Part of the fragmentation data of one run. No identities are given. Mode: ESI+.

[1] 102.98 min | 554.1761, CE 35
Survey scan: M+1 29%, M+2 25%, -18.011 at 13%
picco 293.1915 int. 22
picco 295.1970 int. 28
picco 309.1939 int. 22
picco 311.1521 int. 55
picco 323.1894 int. 43
picco 339.1497 int. 21
picco 341.1288 int. 31
picco 366.8003 int. 23
picco 378.9840 int. 27
picco 381.4088 int. 41
picco 383.2908 int. 55
picco 409.2380 int. 21
picco 423.4408 int. 83
picco 424.4420 int. 31
picco 425.3656 int. 56
picco 439.2788 int. 49
picco 451.1757 int. 28
picco 467.3615 int. 62
picco 481.1817 int. 65
picco 493.4115 int. 26
picco 495.4227 int. 68
picco 496.2866 int. 31
picco 497.4095 int. 29
picco 506.5467 int. 25
picco 511.4405 int. 20
picco 524.7001 int. 40
picco 537.2689 int. 100
picco 538.2075 int. 60

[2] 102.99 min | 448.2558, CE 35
picco 136.1721 int. 6
picco 153.0591 int. 11
picco 169.1639 int. 8
picco 189.2256 int. 7
picco 195.0840 int. 6
picco 318.0347 int. 9
picco 323.2442 int. 8
picco 342.8569 int. 9
picco 346.2138 int. 7
picco 347.7821 int. 6
picco 358.4289 int. 37
picco 360.1453 int. 15
picco 374.3230 int. 7
picco 385.1504 int. 16
picco 386.3446 int. 7
picco 388.0069 int. 18
picco 389.3045 int. 87
picco 390.2796 int. 59
picco 396.9809 int. 12
picco 399.0598 int. 19
picco 402.2992 int. 9
picco 403.1353 int. 11
picco 404.1519 int. 9
picco 412.4095 int. 10
picco 413.1871 int. 13
picco 420.4905 int. 6
picco 430.4652 int. 100
picco 431.2191 int. 17

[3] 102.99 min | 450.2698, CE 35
picco 152.9726 int. 6
picco 165.1479 int. 5
picco 183.0174 int. 6
picco 274.2878 int. 5
picco 284.3325 int. 5
picco 292.1515 int. 7
picco 295.8070 int. 5
picco 311.1548 int. 8
picco 317.9450 int. 4
picco 335.0867 int. 5
picco 336.3049 int. 8
picco 349.4032 int. 11
picco 350.3212 int. 9
picco 360.3955 int. 15
picco 362.3111 int. 20
picco 363.4120 int. 6
picco 376.3392 int. 9
picco 378.1688 int. 5
picco 389.3572 int. 7
picco 390.3299 int. 25
picco 392.1453 int. 39
picco 393.1674 int. 7
picco 400.9725 int. 7
picco 403.7289 int. 9
picco 404.8709 int. 8
picco 414.6734 int. 15
picco 418.9737 int. 8
picco 432.4314 int. 100

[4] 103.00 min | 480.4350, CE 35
picco 155.1485 int. 7
picco 193.0149 int. 7
picco 247.9556 int. 6
picco 263.9529 int. 9
picco 265.2138 int. 13
picco 278.7365 int. 10
picco 292.0337 int. 10
picco 309.1550 int. 12
picco 322.1018 int. 30
picco 324.1230 int. 7
picco 335.2592 int. 10
picco 337.3605 int. 11
picco 353.1482 int. 8
picco 366.0590 int. 7
picco 378.8435 int. 11
picco 380.2181 int. 11
picco 392.4211 int. 32
picco 393.3260 int. 9
picco 406.3257 int. 11
picco 418.3156 int. 10
picco 420.2352 int. 32
picco 421.2512 int. 16
picco 422.3226 int. 26
picco 423.2942 int. 17
picco 444.8749 int. 30
picco 448.9614 int. 8
picco 462.2316 int. 100
picco 463.2372 int. 39

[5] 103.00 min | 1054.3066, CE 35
picco 436.8209 int. 19
picco 467.1178 int. 22
picco 551.7523 int. 27
picco 553.2363 int. 24
picco 591.6399 int. 25
picco 597.3606 int. 19
picco 600.5585 int. 19
picco 647.3342 int. 20
picco 656.8823 int. 22
picco 682.4784 int. 22
picco 692.5292 int. 20
picco 707.4975 int. 39
picco 721.6867 int. 44
picco 761.4823 int. 25
picco 770.4587 int. 22
picco 808.4946 int. 29
picco 824.0991 int. 45
picco 884.5709 int. 25
picco 894.6864 int. 42
picco 946.7306 int. 49
picco 954.6885 int. 33
picco 993.0593 int. 20
picco 993.9678 int. 23
picco 994.8500 int. 49
picco 997.2902 int. 58
picco 1008.6407 int. 24
picco 1020.7837 int. 24
picco 1036.8108 int. 100

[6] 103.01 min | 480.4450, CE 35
picco 195.2352 int. 14
picco 204.9890 int. 10
picco 277.7801 int. 16
picco 287.2314 int. 12
picco 293.1046 int. 12
picco 306.3752 int. 12
picco 350.0305 int. 16
picco 352.2578 int. 11
picco 362.2918 int. 11
picco 374.2015 int. 18
picco 378.3036 int. 15
picco 380.2674 int. 15
picco 381.3728 int. 11
picco 393.2879 int. 18
picco 418.2284 int. 15
picco 420.2474 int. 50
picco 421.2079 int. 47
picco 422.2734 int. 83
picco 423.2724 int. 17
picco 424.3537 int. 20
picco 433.9301 int. 17
picco 434.5307 int. 16
picco 444.3769 int. 49
picco 445.2403 int. 22
picco 449.1959 int. 28
picco 452.3604 int. 12
picco 462.3206 int. 100
picco 463.1460 int. 56

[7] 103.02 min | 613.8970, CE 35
picco 235.0581 int. 19
picco 293.3242 int. 21
picco 307.1544 int. 28
picco 321.3677 int. 24
picco 325.2083 int. 25
picco 355.2119 int. 19
picco 363.2057 int. 21
picco 367.3317 int. 45
picco 381.2664 int. 22
picco 407.4846 int. 21
picco 413.1744 int. 22
picco 425.3181 int. 39
picco 441.2628 int. 30
picco 451.3337 int. 23
picco 453.5088 int. 20
picco 465.4440 int. 42
picco 467.1780 int. 21
picco 481.3927 int. 19
picco 483.4659 int. 41
picco 512.8465 int. 22
picco 525.2538 int. 56
picco 539.1310 int. 45
picco 551.3362 int. 32
picco 553.3575 int. 100
picco 555.4876 int. 42
picco 567.2614 int. 23
picco 595.2543 int. 98
picco 596.3113 int. 24

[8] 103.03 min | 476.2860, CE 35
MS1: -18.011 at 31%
picco 158.9748 int. 14
picco 183.0255 int. 10
picco 186.9643 int. 12
picco 227.0461 int. 11
picco 252.8118 int. 11
picco 254.1135 int. 13
picco 277.1958 int. 11
picco 304.0623 int. 11
picco 327.2440 int. 16
picco 329.1475 int. 10
picco 358.2380 int. 10
picco 363.4188 int. 19
picco 388.2090 int. 31
picco 402.4615 int. 22
picco 409.0606 int. 20
picco 415.7113 int. 13
picco 416.3702 int. 18
picco 417.3372 int. 36
picco 418.2418 int. 35
picco 423.0520 int. 23
picco 427.2103 int. 22
picco 430.4511 int. 16
picco 440.9737 int. 27
picco 443.9490 int. 11
picco 457.7597 int. 25
picco 458.4370 int. 100
picco 459.3145 int. 40
picco 460.4189 int. 12

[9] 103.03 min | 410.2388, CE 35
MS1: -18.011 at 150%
picco 213.1535 int. 10
picco 222.0343 int. 7
picco 224.8768 int. 10
picco 237.1829 int. 19
picco 253.0344 int. 7
picco 270.3280 int. 11
picco 271.3219 int. 6
picco 289.1390 int. 17
picco 291.2874 int. 8
picco 308.3155 int. 8
picco 321.0915 int. 12
picco 322.2473 int. 23
picco 330.2187 int. 8
picco 337.3544 int. 10
picco 350.1744 int. 5
picco 351.9601 int. 29
picco 366.2436 int. 22
picco 368.3816 int. 17
picco 379.2161 int. 10
picco 386.0307 int. 13
picco 391.2399 int. 86
picco 392.4600 int. 100
picco 393.3218 int. 16

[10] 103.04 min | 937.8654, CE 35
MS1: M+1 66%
picco 331.2958 int. 17
picco 359.3487 int. 14
picco 417.3598 int. 100
picco 431.0048 int. 97
picco 434.3477 int. 43
picco 435.1591 int. 36
picco 449.2026 int. 29
picco 450.7767 int. 19
picco 568.3575 int. 14
picco 665.8738 int. 13
picco 668.7024 int. 14
picco 681.6573 int. 21
picco 685.4067 int. 10
picco 757.4225 int. 14
picco 798.1068 int. 30
picco 826.6757 int. 21
picco 862.8414 int. 11
picco 876.6683 int. 17
picco 878.5090 int. 24
picco 902.7651 int. 37
picco 919.4365 int. 12
picco 920.5259 int. 14

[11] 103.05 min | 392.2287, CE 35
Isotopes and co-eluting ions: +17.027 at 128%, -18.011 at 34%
picco 148.0958 int. 5
picco 156.8145 int. 8
picco 163.1185 int. 10
picco 177.2256 int. 10
picco 194.9841 int. 11
picco 224.1768 int. 4
picco 226.1642 int. 11
picco 246.1255 int. 16
picco 251.8018 int. 6
picco 254.0643 int. 4
picco 278.1969 int. 22
picco 283.1548 int. 11
picco 290.2598 int. 5
picco 322.3462 int. 7
picco 325.1348 int. 4
picco 330.3508 int. 19
picco 332.2479 int. 16
picco 333.3221 int. 60
picco 334.2198 int. 54
picco 335.3314 int. 6
picco 344.1882 int. 12
picco 350.1421 int. 10
picco 356.2419 int. 10
picco 364.2735 int. 5
picco 373.9389 int. 100
picco 375.3956 int. 8

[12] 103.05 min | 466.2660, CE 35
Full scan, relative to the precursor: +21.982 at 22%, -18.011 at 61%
picco 248.2600 int. 17
picco 283.2773 int. 10
picco 292.3075 int. 19
picco 308.1891 int. 9
picco 325.9641 int. 14
picco 333.3455 int. 11
picco 349.4297 int. 12
picco 351.2756 int. 14
picco 352.1543 int. 9
picco 377.3805 int. 10
picco 378.3343 int. 17
picco 386.4713 int. 9
picco 390.3952 int. 12
picco 392.4128 int. 20
picco 405.3076 int. 21
picco 406.2497 int. 53
picco 407.3175 int. 22
picco 408.3415 int. 25
picco 416.8570 int. 12
picco 419.9397 int. 11
picco 421.2208 int. 15
picco 422.4516 int. 18
picco 430.4978 int. 36
picco 435.0522 int. 17
picco 438.4168 int. 18
picco 447.8206 int. 31
picco 448.4221 int. 100
picco 449.2353 int. 31

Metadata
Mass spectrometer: LTQ-FT (Thermo Fisher Scientific)
This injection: a blank or control run
Title: LC-MS analysis of parsley
